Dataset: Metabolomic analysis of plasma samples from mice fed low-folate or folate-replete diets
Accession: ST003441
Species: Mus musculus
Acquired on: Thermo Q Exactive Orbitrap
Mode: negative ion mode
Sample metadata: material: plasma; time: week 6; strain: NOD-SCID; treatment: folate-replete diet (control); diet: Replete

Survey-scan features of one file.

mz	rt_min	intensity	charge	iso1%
315.124	9.81	3.8e4	-	-
145.992	9.81	3.5e4	-	-
281.087	9.81	3.4e4	-	-
77.029	9.83	9.5e4	-	-
337.079	9.83	6.8e4	-	-
234.922	9.83	6.3e4	-	-
205.072	9.83	5.2e4	-	-
238.040	9.83	5.1e4	-	-
359.986	9.83	5.0e4	-	-
107.039	9.83	3.9e4	-	-
411.091	9.83	3.7e4	-	-
388.015	9.83	3.4e4	-	-
139.007	9.85	3.7e5	-	-
382.101	9.85	2.6e5	1	20
844.577	9.85	6.4e4	1	51
136.992	9.85	5.4e4	-	-
261.150	9.85	5.0e4	-	-
152.052	9.85	4.3e4	-	-
279.085	9.85	4.3e4	-	-
146.039	9.85	3.8e4	-	-
194.906	9.87	1.5e5	-	-
301.113	9.87	1.2e5	-	-
329.125	9.87	9.3e4	-	-
189.041	9.87	7.6e4	-	-
299.057	9.87	5.5e4	-	-
302.056	9.87	5.1e4	-	-
219.993	9.87	4.4e4	-	-
354.153	9.87	4.3e4	-	-
253.218	9.87	4.3e4	-	-
822.581	9.87	3.3e4	-	-
191.057	9.89	9.6e4	-	-
404.003	9.89	8.9e4	-	-
397.989	9.89	8.8e4	-	-
260.078	9.89	7.2e4	-	-
169.025	9.89	4.5e4	-	-
166.994	9.89	3.8e4	-	-
111.045	9.89	3.4e4	-	-
143.108	9.91	3.8e5	-	-
168.028	9.91	2.9e5	-	-
102.056	9.91	2.5e5	-	-
129.033	9.91	1.8e5	-	-
321.096	9.91	1.4e5	-	-
818.858	9.91	9.5e4	2	62
293.043	9.91	7.6e4	-	-
133.046	9.91	7.5e4	-	-
131.077	9.91	7.3e4	-	-
214.035	9.91	6.4e4	-	-
343.078	9.91	6.0e4	-	-
131.046	9.91	5.4e4	-	-
494.177	9.91	4.8e4	-	-
488.163	9.91	4.6e4	-	-
295.068	9.91	4.0e4	-	-
321.142	9.91	3.6e4	-	-
307.104	9.91	3.5e4	-	-
349.138	9.93	3.3e5	-	-
343.124	9.93	3.2e5	1	9
365.106	9.93	1.7e5	-	-
371.120	9.93	1.5e5	-	-
299.104	9.93	1.3e5	-	-
327.109	9.93	8.4e4	-	-
315.082	9.93	7.7e4	-	-
320.012	9.93	6.5e4	-	-
387.141	9.93	5.3e4	-	-
208.021	9.93	5.1e4	-	-
343.112	9.93	4.2e4	-	-
213.187	9.93	3.4e4	-	-
107.067	9.95	2.1e5	-	-
321.086	9.95	1.6e5	-	-
157.062	9.95	1.3e5	-	-
326.026	9.95	7.5e4	-	-
269.076	9.95	6.5e4	-	-
280.237	9.95	4.4e4	-	-
327.156	9.95	3.9e4	-	-
166.023	9.95	3.7e4	-	-
562.184	9.95	3.5e4	-	-
348.054	9.97	3.0e5	1	15
132.080	9.97	1.0e5	-	-
516.205	9.97	9.5e4	-	-
212.045	9.97	8.8e4	-	-
175.086	9.97	8.4e4	-	-
568.246	9.97	6.5e4	-	-
268.050	9.97	5.9e4	-	-
408.021	9.97	5.6e4	-	-
415.131	9.97	4.1e4	-	-
230.046	9.97	3.6e4	-	-
236.063	9.99	1.8e5	-	-
177.041	9.99	1.7e5	-	-
385.177	9.99	1.6e5	-	-
393.149	9.99	1.0e5	-	-
131.078	9.99	8.9e4	-	-
426.032	9.99	8.6e4	-	-
156.031	9.99	7.5e4	-	-
309.081	9.99	6.9e4	-	-
305.087	9.99	5.1e4	-	-
254.061	9.99	5.0e4	-	-
356.040	9.99	5.0e4	-	-
203.068	9.99	4.5e4	-	-
582.256	9.99	4.0e4	-	-
283.105	10.00	2.6e5	1	13
306.077	10.00	2.5e5	1	15
185.057	10.00	1.3e5	-	-
379.122	10.00	7.3e4	-	-
190.019	10.00	7.1e4	-	-
302.035	10.00	6.2e4	-	-
174.035	10.00	5.1e4	-	-
252.019	10.00	4.9e4	-	-
178.060	10.00	4.6e4	-	-
214.069	10.00	4.4e4	-	-
456.000	10.00	3.6e4	-	-
300.049	10.02	2.8e5	1	9
267.073	10.02	8.5e4	-	-
218.067	10.02	6.8e4	-	-
363.133	10.02	4.7e4	-	-
245.013	10.04	2.8e5	1	11
142.051	10.04	2.6e5	-	-
334.119	10.04	1.1e5	-	-
357.140	10.04	9.1e4	-	-
182.059	10.04	3.9e4	-	-
339.094	10.04	3.6e4	-	-
137.036	10.06	6.3e4	-	-
74.025	10.06	4.9e4	-	-
251.004	10.06	4.5e4	-	-
77.970	10.06	3.8e4	-	-
284.038	10.06	3.8e4	-	-
195.906	10.06	3.4e4	-	-
182.044	10.08	2.6e5	-	-
119.030	10.08	1.1e5	-	-
342.074	10.08	4.4e4	-	-
186.041	10.08	4.1e4	-	-
92.048	10.10	4.2e5	-	-
136.038	10.10	3.6e5	-	-
297.071	10.10	2.3e5	-	-
119.017	10.10	2.0e5	-	-
133.028	10.10	2.0e5	-	-
199.016	10.10	1.3e5	-	-
292.061	10.10	1.2e5	-	-
320.092	10.10	7.6e4	-	-
222.036	10.10	7.5e4	-	-
177.021	10.10	4.8e4	-	-
348.129	10.10	4.7e4	-	-
241.015	10.10	4.1e4	-	-
136.044	10.12	2.4e5	1	14
388.984	10.12	1.8e5	-	-
139.045	10.12	1.1e5	-	-
479.157	10.12	9.5e4	-	-
383.974	10.12	4.9e4	-	-
174.997	10.12	4.9e4	-	-
264.987	10.12	4.3e4	-	-
194.005	10.12	3.9e4	-	-
272.884	10.12	3.8e4	-	-
198.018	10.12	3.6e4	-	-
137.037	10.14	1.2e5	-	-
154.012	10.14	1.1e5	-	-
311.007	10.14	6.4e4	-	-
197.958	10.14	4.7e4	-	-
466.961	10.14	4.0e4	-	-
229.012	10.16	1.6e5	-	-
248.984	10.16	1.5e5	-	-
331.037	10.16	6.8e4	-	-
624.148	10.16	5.9e4	-	-
404.939	10.16	4.9e4	-	-
221.067	10.16	3.6e4	-	-
326.962	10.18	1.8e5	-	-
192.989	10.18	1.3e5	-	-
254.034	10.18	1.2e5	-	-
212.963	10.18	9.5e4	-	-
240.001	10.18	8.0e4	-	-
202.036	10.18	4.8e4	-	-
154.999	10.18	4.7e4	-	-
290.100	10.18	4.1e4	-	-
241.095	10.18	3.8e4	-	-
343.996	10.20	4.2e4	-	-
210.932	10.22	1.2e5	-	-
277.057	10.22	1.0e5	-	-
134.050	10.22	5.8e4	-	-
335.063	10.22	3.5e4	-	-
280.237	10.22	3.5e4	-	-
286.912	10.24	1.9e5	-	-
288.909	10.24	8.3e4	-	-
268.086	10.24	8.2e4	-	-
411.091	10.24	5.2e4	-	-
164.057	10.26	2.8e5	-	-
73.030	10.26	2.2e5	-	-
316.982	10.26	5.6e4	-	-
155.947	10.28	2.0e5	-	-
310.903	10.28	1.7e5	-	-
313.932	10.28	4.7e4	-	-
294.889	10.28	4.4e4	-	-
209.935	10.28	3.4e4	-	-
173.958	10.30	3.8e5	1	17
292.892	10.30	2.9e5	-	-
174.955	10.30	2.6e5	-	-
205.833	10.30	2.3e5	-	-
203.835	10.30	2.1e5	-	-
233.925	10.30	1.5e5	-	-
318.069	10.30	9.2e4	-	-
256.094	10.30	8.9e4	-	-
116.960	10.30	3.7e4	-	-
296.087	10.32	3.1e5	1	12
208.935	10.32	2.7e5	-	-
